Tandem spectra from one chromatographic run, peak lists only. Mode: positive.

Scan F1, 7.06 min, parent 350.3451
111.114 11
113.078 9
131.065 7
133.086 42
134.089 7
141.170 8
147.113 8
151.097 100
152.096 8
158.117 8
287.055 7
333.298 65
335.313 7
338.169 7

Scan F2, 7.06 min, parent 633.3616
149.136 43
153.117 43
201.173 43
243.117 46
351.657 46
411.738 44
509.690 48
513.379 100
514.376 83
529.372 44
553.376 48
613.406 43
622.936 43
631.241 54

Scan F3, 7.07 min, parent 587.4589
111.074 29
133.087 26
187.119 26
211.109 25
280.814 26
308.225 26
408.007 28
509.403 48
510.402 36
538.853 28
578.907 100
579.420 45
579.916 26
584.477 30

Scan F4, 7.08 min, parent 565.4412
124.078 37
133.086 69
177.112 66
188.108 43
274.180 37
287.148 39
373.041 39
421.241 49
423.255 39
556.902 81
557.400 100
557.901 52
559.368 58
563.353 43

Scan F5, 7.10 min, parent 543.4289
133.086 16
199.125 11
211.100 12
289.168 11
329.300 15
333.188 13
349.798 11
507.483 18
534.886 100
535.390 55
535.889 26
537.361 17
540.429 12
541.302 13

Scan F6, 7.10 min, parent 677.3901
133.086 45
142.942 23
177.111 28
239.081 23
337.105 100
358.249 23
365.135 84
370.254 26
378.266 26
503.229 26
557.400 55
558.404 32
616.942 23
650.903 24

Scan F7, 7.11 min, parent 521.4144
133.085 16
187.147 9
285.291 11
417.233 9
441.175 9
472.822 12
488.188 9
505.340 10
512.870 100
513.375 52
513.878 24
514.374 20
515.348 30
516.353 11

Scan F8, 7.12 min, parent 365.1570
155.979 81
282.950 70
283.087 100
326.201 70
333.295 70

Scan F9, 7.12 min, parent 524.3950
103.071 12
177.110 17
221.136 26
230.158 17
285.272 13
512.866 35
513.377 41
513.871 19
514.367 12
515.350 17
515.842 25
521.383 100
521.884 58
522.387 69

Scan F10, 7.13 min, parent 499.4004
133.085 25
177.088 9
177.112 10
329.303 14
393.247 12
421.191 9
450.801 12
490.859 100
491.361 65
491.860 18
493.339 46
493.837 20
494.341 17
497.347 13

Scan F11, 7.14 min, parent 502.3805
177.113 31
377.219 16
421.192 32
439.198 17
451.313 16
490.858 56
491.362 34
491.864 56
493.339 46
494.337 19
499.374 100
499.874 100
500.329 18
500.377 22

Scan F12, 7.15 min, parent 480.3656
133.085 25
221.135 37
289.157 26
359.247 26
370.727 30
373.723 27
468.847 78
469.345 100
471.328 89
471.824 60
472.320 37
477.359 38
477.858 72
478.358 32

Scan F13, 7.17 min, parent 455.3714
133.085 13
177.109 13
295.683 14
325.288 11
333.179 11
348.718 18
351.203 19
438.323 11
446.832 100
447.334 81
447.836 26
449.310 70
449.810 42
450.317 23

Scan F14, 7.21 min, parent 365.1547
151.098 75
163.072 82
179.089 82
221.068 82
221.225 79
243.096 100
244.114 68
249.147 75
255.092 82
285.286 68
311.199 75
325.203 82
332.689 79
363.236 86

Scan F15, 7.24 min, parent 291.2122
105.071 4
115.054 3
118.038 8
119.049 4
133.064 15
133.983 5
134.064 3
161.060 100
162.064 11
163.106 4
179.071 35
180.073 9
197.080 4
252.877 4

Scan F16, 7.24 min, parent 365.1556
118.943 36
133.087 28
166.082 32
229.200 33
243.094 100
252.131 28
303.150 32
332.265 42
343.908 35
348.313 33

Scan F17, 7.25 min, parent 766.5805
146.095 65
177.111 71
219.125 76
243.114 68
256.160 68
264.833 85
265.014 74
265.160 79
270.225 74
351.209 71
360.227 100
713.539 68
746.563 76
762.572 97

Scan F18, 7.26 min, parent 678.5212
124.080 16
169.070 47
173.077 17
227.161 16
271.118 16
325.003 17
329.220 22
330.221 21
337.102 79
339.179 24
340.994 19
365.134 100
674.545 19
675.538 59

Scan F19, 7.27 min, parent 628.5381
95.082 21
102.068 23
146.093 69
168.102 22
179.084 23
283.260 30
296.167 24
315.196 27
329.309 20
597.994 22
611.476 100
612.486 52
613.480 21
620.394 20

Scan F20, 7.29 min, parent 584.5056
103.077 16
134.094 13
221.134 15
243.146 15
283.258 14
329.296 22
371.228 30
385.270 15
523.419 13
525.352 14
545.217 14
567.446 100
568.453 37
582.364 13

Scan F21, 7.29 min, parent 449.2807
141.108 9
143.108 9
191.130 8
205.112 8
213.110 8
235.156 8
271.268 7
365.122 7
369.297 100
370.303 20
371.299 8
392.850 7
410.247 8
447.260 7

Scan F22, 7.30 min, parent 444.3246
127.146 5
133.088 8
141.141 6
151.096 27
188.135 5
255.149 5
347.316 100
348.319 42
349.325 7
396.329 5
402.177 6
406.158 5
425.376 5
442.319 5

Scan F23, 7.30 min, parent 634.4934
158.064 62
177.113 100
186.117 59
227.941 67
254.143 59
270.285 67
283.264 92
300.184 72
325.193 67
329.235 62
336.679 62
349.230 64
466.497 64
604.337 64

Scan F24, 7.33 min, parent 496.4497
133.085 21
177.111 17
197.226 7
221.139 5
241.254 4
283.176 37
284.182 9
285.278 18
329.303 8
391.345 5
435.360 5
479.393 100
480.397 33
481.396 7

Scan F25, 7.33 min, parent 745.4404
175.131 10
177.134 12
204.151 10
233.079 14
233.171 11
251.080 10
269.721 11
274.216 10
328.762 10
384.193 100
385.195 34
402.205 13
403.246 10
512.035 12

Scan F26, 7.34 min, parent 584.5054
124.080 15
133.085 40
139.108 14
177.111 65
265.140 16
265.162 18
285.277 17
325.271 17
329.304 16
371.228 35
479.401 15
501.379 17
567.446 100
577.901 20

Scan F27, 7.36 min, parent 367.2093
134.091 7
142.937 11
151.095 10
152.103 7
243.095 4
273.279 11
295.111 6
365.137 100
365.179 5

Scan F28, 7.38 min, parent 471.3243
97.065 8
113.131 7
158.079 9
159.118 7
177.109 12
195.122 23
196.130 9
231.121 7
249.191 7
391.341 100
392.345 25
393.354 8
410.182 8
427.212 8

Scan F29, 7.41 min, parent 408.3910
107.065 10
133.085 27
177.112 16
189.044 14
195.123 100
196.126 11
197.223 12
255.181 8
285.283 9
286.277 9
367.188 13
391.342 98
392.344 39
406.270 9

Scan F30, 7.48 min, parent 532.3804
133.087 7
138.078 6
239.151 11
257.169 14
285.273 11
309.280 9
392.342 6
435.369 100
436.374 20
437.385 7
452.391 36
453.400 17
454.407 11
513.341 7

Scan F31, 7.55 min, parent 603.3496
142.937 68
149.012 62
151.035 57
186.123 54
195.062 59
237.065 54
261.112 54
365.138 65
483.360 89
499.367 84
523.421 62
524.454 84
525.470 100
545.389 59

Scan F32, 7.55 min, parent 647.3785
151.070 31
177.109 28
239.082 31
241.166 23
259.086 25
287.147 24
328.683 23
333.190 25
337.098 30
455.356 25
484.369 25
527.389 100
528.400 45
567.387 34

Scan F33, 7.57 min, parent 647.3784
142.941 23
195.059 25
265.100 45
265.159 21
287.139 19
337.103 47
367.288 18
404.013 20
479.326 28
527.394 100
543.391 20
544.385 21
567.378 23
569.473 21

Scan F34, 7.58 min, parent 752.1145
115.113 100
116.117 23
117.091 27
118.095 24
146.094 27
173.154 40
175.134 26
233.173 24
359.334 30
365.073 33
365.131 67
647.327 27
743.611 30
750.501 34

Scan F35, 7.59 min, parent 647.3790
133.085 33
177.109 19
214.118 19
265.100 25
283.118 29
337.104 38
353.157 21
365.143 30
381.203 20
483.361 30
527.393 100
528.400 22
567.455 34
645.438 20

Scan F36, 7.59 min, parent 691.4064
142.939 13
202.082 10
239.081 10
265.103 12
331.170 11
344.347 10
377.219 11
571.418 100
572.425 23
573.420 13
611.420 12
681.491 10
683.446 11
689.486 12

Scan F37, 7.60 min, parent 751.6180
115.112 100
117.091 70
159.137 67
173.148 74
175.133 76
214.159 43
231.195 68
356.779 52
365.135 89
493.858 48
691.382 44
749.432 44
749.504 57
749.522 44

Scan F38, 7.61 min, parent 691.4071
142.937 21
151.034 21
195.062 26
239.085 15
281.084 19
283.118 23
284.112 17
571.418 100
572.429 22
587.407 20
590.429 17
611.417 20
611.466 29
689.479 27

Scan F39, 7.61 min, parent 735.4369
117.089 28
173.148 24
237.074 18
239.086 42
283.114 18
393.142 18
435.301 16
439.345 24
571.413 18
615.444 100
616.450 54
617.450 16
631.444 22
635.463 29

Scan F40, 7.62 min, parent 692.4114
126.059 12
149.022 12
178.112 11
195.058 12
239.086 16
265.104 30
265.137 14
277.853 11
571.418 100
572.417 46
588.418 12
611.474 19
614.781 12
619.330 16

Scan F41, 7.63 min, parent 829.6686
115.111 45
116.116 10
117.092 10
173.153 100
174.156 23
175.131 13
231.197 64
232.197 17
289.239 21
291.213 12
309.279 27
310.281 11
348.274 7
691.370 10

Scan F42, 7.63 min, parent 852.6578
227.122 21
297.263 21
363.241 21
365.146 19
367.147 19
564.356 21
659.473 20
760.572 35
761.579 29
803.953 21
848.653 100
849.657 49
850.573 28
850.705 22

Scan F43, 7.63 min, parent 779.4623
170.085 21
186.131 23
309.288 21
334.701 26
435.305 31
503.091 21
659.474 81
660.479 68
661.481 39
675.471 23
677.488 43
678.480 100
679.483 68
680.495 27

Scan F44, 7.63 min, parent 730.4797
233.174 5
312.294 3
337.099 3
353.310 3
504.063 3
535.273 3
615.447 13
630.508 5
633.457 100
634.459 32
635.465 8
636.442 4
649.469 3
658.743 3

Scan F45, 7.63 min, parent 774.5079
192.107 3
221.136 3
295.104 3
649.431 2
659.456 4
672.525 3
673.513 5
674.533 3
677.483 100
678.482 33
679.493 7
680.483 3
694.459 3
771.036 3

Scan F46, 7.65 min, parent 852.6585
232.200 18
348.289 18
760.582 35
848.660 100
849.661 70

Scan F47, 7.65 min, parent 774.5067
107.008 5
133.085 5
239.087 6
434.279 7
441.215 8
555.302 5
659.466 6
677.482 100
677.763 7
678.486 27
679.485 7
680.497 6
691.319 6
694.433 6

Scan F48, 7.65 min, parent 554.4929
111.114 8
133.089 10
177.113 12
212.272 8
247.934 8
299.292 18
300.296 9
309.196 8
327.201 29
328.206 13
344.316 12
537.435 100
538.441 34
539.437 9

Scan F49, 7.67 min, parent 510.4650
102.950 10
109.101 8
133.085 13
134.087 10
147.103 9
177.108 15
283.175 41
284.175 9
284.199 9
299.291 14
431.177 9
493.411 100
494.408 31
495.415 14

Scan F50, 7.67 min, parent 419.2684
118.094 8
129.072 6
133.085 8
151.101 7
184.888 6
195.122 15
271.275 6
279.237 6
337.098 7
339.286 100
340.287 18
372.255 6
377.322 12
405.355 10

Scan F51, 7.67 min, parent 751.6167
115.113 100
117.090 79
118.094 46
173.152 61
231.195 61
232.201 40
233.180 54
337.098 48
339.281 43
366.138 69
545.362 40
730.725 42
743.064 42
749.335 49

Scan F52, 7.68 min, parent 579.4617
125.127 41
133.087 67
177.114 65
261.109 38
295.247 46
410.492 43
441.227 68
442.234 76
443.211 52
569.648 41
570.914 57
571.416 71
571.920 56
573.398 100

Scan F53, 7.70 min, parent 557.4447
117.092 38
133.083 37
177.110 61
232.126 33
281.051 41
356.075 31
371.100 61
372.102 67
548.903 88
549.402 100
550.411 33
551.361 44
551.877 44
555.469 33

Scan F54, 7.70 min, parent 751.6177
115.112 66
116.118 28
117.089 63
135.097 35
167.114 30
173.155 100
174.156 28
231.201 31
269.721 28
330.257 28
337.105 26
365.135 33
441.223 43
743.575 39

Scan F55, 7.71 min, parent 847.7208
115.113 32
159.138 30
173.154 100
231.195 82
232.200 39
233.181 24
289.241 54
309.221 24
339.293 51
355.253 24
419.244 23
435.206 33
483.355 24
829.623 35

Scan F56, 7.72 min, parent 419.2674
107.071 4
127.147 4
133.086 16
151.101 4
177.112 7
195.123 39
196.121 4
339.286 39
340.289 15
341.306 6
360.231 4
361.353 4
405.356 100
417.263 5

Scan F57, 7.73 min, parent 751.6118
115.072 67
115.111 75
173.153 100
231.194 62
233.173 58
247.190 45
365.131 67
414.830 47
429.283 64
441.224 82
543.381 44
739.653 56
743.561 56
745.537 42

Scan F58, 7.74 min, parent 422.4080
107.067 5
133.086 11
151.098 5
155.176 5
177.112 16
195.124 57
196.124 8
299.303 5
337.096 7
339.285 9
378.293 4
381.203 6
405.357 100
406.360 29

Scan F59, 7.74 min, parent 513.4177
133.090 10
177.114 11
265.168 10
384.232 9
407.814 12
502.875 11
504.873 100
505.377 49
505.873 15
506.382 19
507.353 29
507.853 11
508.365 12
511.385 10

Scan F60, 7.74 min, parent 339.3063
128.984 12
237.129 9
270.973 9
337.105 100

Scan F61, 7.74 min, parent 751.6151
115.110 67
117.087 63
142.937 26
173.155 100
176.139 24
214.156 26
231.197 45
233.175 57
482.385 24
497.350 24
498.419 24
561.403 27
743.058 35
744.058 56

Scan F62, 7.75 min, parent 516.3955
133.087 19
265.166 16
341.769 16
392.748 17
504.873 61
505.372 55
505.878 20
506.879 19
507.352 58
507.852 34
508.361 15
513.387 85
513.889 100
514.390 15

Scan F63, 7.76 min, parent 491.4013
133.086 10
177.110 6
188.100 13
362.223 7
362.732 8
373.213 8
474.347 10
474.858 8
482.861 100
483.361 76
483.861 19
485.343 37
485.843 22
486.342 10

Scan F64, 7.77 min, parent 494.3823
133.085 14
177.110 33
269.294 17
373.718 15
377.216 15
482.863 72
483.366 74
483.863 53
485.340 100
485.841 22
486.349 39
491.374 62
491.871 54
492.340 15

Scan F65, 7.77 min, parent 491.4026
133.088 13
145.120 10
175.133 9
177.114 12
370.740 15
373.214 16
381.194 9
457.374 13
482.862 100
483.363 74
483.862 47
484.359 12
485.346 40
485.842 43

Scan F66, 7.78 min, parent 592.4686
124.082 57
133.087 93
177.115 36
296.177 33
399.307 30
420.812 33
426.332 34
458.807 32
560.993 29
573.908 33
583.922 67
584.420 100
584.914 54
589.883 33

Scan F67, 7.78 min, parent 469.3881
133.085 12
142.943 11
177.112 11
221.138 11
243.152 18
295.680 9
300.726 9
318.214 10
351.200 13
460.848 100
461.349 57
461.843 24
463.326 42
463.827 48

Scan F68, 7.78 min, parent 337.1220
141.047 100
279.942 79
317.059 79
335.181 79

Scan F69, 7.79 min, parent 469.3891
133.083 21
177.113 12
188.101 9
216.926 10
333.182 11
340.209 13
348.723 15
348.844 9
452.327 20
460.846 92
461.349 74
461.848 17
463.326 100
463.826 35

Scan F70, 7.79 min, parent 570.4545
102.069 16
105.068 22
125.085 15
133.087 27
177.111 26
193.886 15
232.150 16
365.132 14
486.253 14
561.907 100
562.410 69
564.381 25
564.878 26
568.447 43

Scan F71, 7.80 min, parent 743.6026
115.112 67
117.091 39
159.138 30
173.152 100
214.153 61
231.195 89
270.221 50
289.235 30
298.738 52
301.217 37
327.753 31
328.261 52
356.789 46
424.331 26

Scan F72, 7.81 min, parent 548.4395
97.100 12
111.116 14
124.082 14
133.084 25
157.021 13
177.112 14
178.112 21
252.166 14
415.746 14
539.895 100
540.397 85
541.401 14
542.379 34
542.875 19

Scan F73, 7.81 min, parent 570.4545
109.099 27
133.086 70
139.150 27
299.258 28
383.734 30
436.764 32
485.367 26
517.882 27
529.273 38
530.862 26
561.906 100
562.407 37
564.360 27
568.441 85

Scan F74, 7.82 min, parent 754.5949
115.110 11
117.092 8
118.099 8
133.087 5
173.154 30
231.197 5
233.172 8
347.275 6
365.135 5
429.282 5
751.573 95
752.074 100
752.576 46
753.076 18

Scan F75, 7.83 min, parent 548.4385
102.068 11
133.084 21
134.084 17
177.116 15
251.163 11
337.112 11
415.771 12
539.895 69
540.397 100
540.898 77
542.369 28
542.877 38
542.950 11
546.343 15

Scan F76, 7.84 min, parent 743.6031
117.093 44
173.154 100
174.155 25
231.195 59
233.175 40
241.199 26
269.721 36
289.241 40
298.740 52
301.220 29
328.259 22
328.766 23
371.238 29
414.829 25

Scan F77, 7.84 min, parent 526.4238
133.088 29
199.131 13
393.254 15
507.427 23
509.365 14
517.879 100
518.383 40
518.883 21
520.361 31
520.862 26
523.362 51
524.365 40
524.408 23
524.449 25

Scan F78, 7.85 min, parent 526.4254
133.087 12
177.111 11
392.769 15
517.882 100
518.384 60
518.888 24
519.378 12
519.901 10
520.357 22
520.857 21
523.362 18
524.242 9
524.363 10
524.447 11

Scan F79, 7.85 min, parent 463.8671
115.110 31
117.093 19
173.154 36
214.155 45
243.176 18
272.197 21
301.212 24
383.313 56
453.352 27
453.859 18
455.329 100
455.831 58
456.327 26
462.367 20

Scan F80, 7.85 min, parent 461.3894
115.112 18
173.156 24
214.154 18
243.176 25
272.196 29
361.328 25
362.333 25
378.361 18
379.360 21
383.313 100
452.849 73
453.354 29
455.328 73
455.829 55

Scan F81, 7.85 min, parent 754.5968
115.110 7
117.092 7
173.154 11
175.134 7
231.197 7
233.180 5
289.240 3
743.574 3
750.547 4
751.573 65
752.074 100
752.153 3
752.577 39
753.073 24

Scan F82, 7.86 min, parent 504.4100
133.089 10
177.116 9
178.122 10
195.120 9
362.216 9
370.737 11
427.341 14
495.869 100
496.371 55
496.874 8
497.371 11
498.344 30
498.850 18
499.349 9

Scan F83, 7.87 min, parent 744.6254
115.112 36
133.085 28
173.154 100
175.133 41
185.136 21
214.152 41
231.196 40
233.175 32
269.720 40
289.237 27
298.741 24
313.309 23
727.557 100
728.564 42

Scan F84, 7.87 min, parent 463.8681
115.112 31
173.152 40
185.134 13
214.157 24
243.175 28
301.219 11
347.279 11
383.313 100
384.316 32
452.852 32
453.352 24
453.853 12
455.328 65
455.829 37

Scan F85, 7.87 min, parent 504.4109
133.085 17
144.073 16
266.164 11
339.328 11
383.318 11
405.352 24
406.394 14
427.339 15
495.870 100
496.374 40
496.864 18
498.348 35
498.845 26
501.217 12

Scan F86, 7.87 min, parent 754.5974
115.111 9
173.153 12
175.132 3
231.195 5
269.721 3
365.141 5
371.239 4
743.559 6
744.066 4
750.539 9
751.571 100
752.076 73
752.575 29
753.075 13

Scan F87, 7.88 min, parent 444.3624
115.071 13
115.111 45
117.091 100
133.088 18
151.095 28
173.153 95
175.133 94
233.175 61
291.214 66
361.334 21
362.337 53
363.340 15
407.307 14
442.320 15

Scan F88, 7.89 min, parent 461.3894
115.111 23
173.154 44
214.155 35
269.721 17
272.194 24
361.333 45
362.336 22
378.358 28
383.312 100
384.317 26
452.849 56
453.353 37
455.329 63
455.831 56

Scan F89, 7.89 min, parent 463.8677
115.111 31
173.153 42
185.133 14
214.157 29
243.175 35
272.196 16
301.217 15
383.314 100
384.316 31
452.848 33
453.353 16
454.326 15
455.328 61
455.831 43

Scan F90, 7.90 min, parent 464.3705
115.111 16
116.115 10
117.091 8
173.152 52
174.158 7
175.133 11
185.135 8
214.154 15
231.195 12
233.174 9
243.176 6
289.233 7
383.312 100
384.316 40

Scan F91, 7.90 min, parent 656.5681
177.111 18
221.136 13
265.161 16
291.213 12
313.309 18
357.331 23
415.255 23
420.874 12
467.881 12
485.257 14
486.260 17
639.507 100
640.508 59
641.510 16

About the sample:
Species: Homo sapiens
Mass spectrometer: maXis
Material: skin swab
Project: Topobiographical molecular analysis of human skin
